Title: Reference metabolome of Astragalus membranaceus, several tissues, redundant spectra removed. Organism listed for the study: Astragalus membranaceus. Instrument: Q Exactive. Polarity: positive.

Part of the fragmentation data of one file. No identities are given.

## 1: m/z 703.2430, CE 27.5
527.2095(1410),529.2218(1160),539.2108(890),549.1935(780),567.2026(890),598.2231(2000),599.2357(430),601.2115(1670),616.2369(2030),703.2424(10000)

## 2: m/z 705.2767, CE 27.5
512.1697(1591),513.1790(1400),523.1586(850),525.1790(940),526.1843(1801),555.1929(540),599.2148(1370),600.2208(1400),613.2328(1050),705.2772(10000)

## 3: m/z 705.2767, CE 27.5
512.1697(1591),513.1790(1400),523.1586(850),525.1790(940),526.1843(1801),555.1929(540),599.2148(1370),600.2208(1400),613.2328(1050),705.2772(10000)

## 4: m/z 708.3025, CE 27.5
476.2029(1420),490.2209(1650),502.2232(1300),517.2505(1560),518.2560(1620),545.2559(2271),604.2916(2529),605.2795(2891),649.2899(3911),708.3026(10000)

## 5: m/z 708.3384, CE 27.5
458.2490(490),459.2163(590),472.2253(910),485.2346(1720),517.2589(1350),545.2549(9248),573.2501(2040),604.2966(360),605.2761(10000),649.2890(620)

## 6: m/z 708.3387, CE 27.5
458.2479(580),459.2176(560),472.2252(840),485.2347(1580),486.2426(440),513.2305(380),517.2592(1250),545.2549(9609),573.2494(2250),605.2758(10000)

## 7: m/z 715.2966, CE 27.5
449.2344(520),477.2318(490),494.2325(1281),523.2345(600),537.2519(670),539.2260(610),581.2396(5190),597.2721(600),683.2707(1010),715.2972(10000)

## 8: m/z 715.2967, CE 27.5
494.2291(830),505.2218(960),523.2363(680),537.2495(710),539.2269(450),565.2432(510),581.2393(4380),597.2717(1060),683.2704(6040),715.2975(10000)

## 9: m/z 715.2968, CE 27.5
449.2367(490),494.2325(760),523.2344(730),534.2272(750),537.2528(800),565.2457(670),581.2401(2820),597.2719(1410),683.2701(520),715.2976(10000)

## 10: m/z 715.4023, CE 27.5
553.3474(60),655.3778(380),715.4028(10000)

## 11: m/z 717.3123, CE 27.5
479.2451(620),507.2408(2030),521.2522(1080),548.2377(760),565.2398(1240),579.2601(1090),580.2678(3940),635.2434(920),667.2761(10000),685.2875(8018)

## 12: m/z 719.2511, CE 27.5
97.0290(2500),137.0232(510),204.0654(1190),259.1189(9829),277.1297(2910),284.1129(850),302.1245(3601),373.1505(1140),391.1606(1810),719.2510(10000)
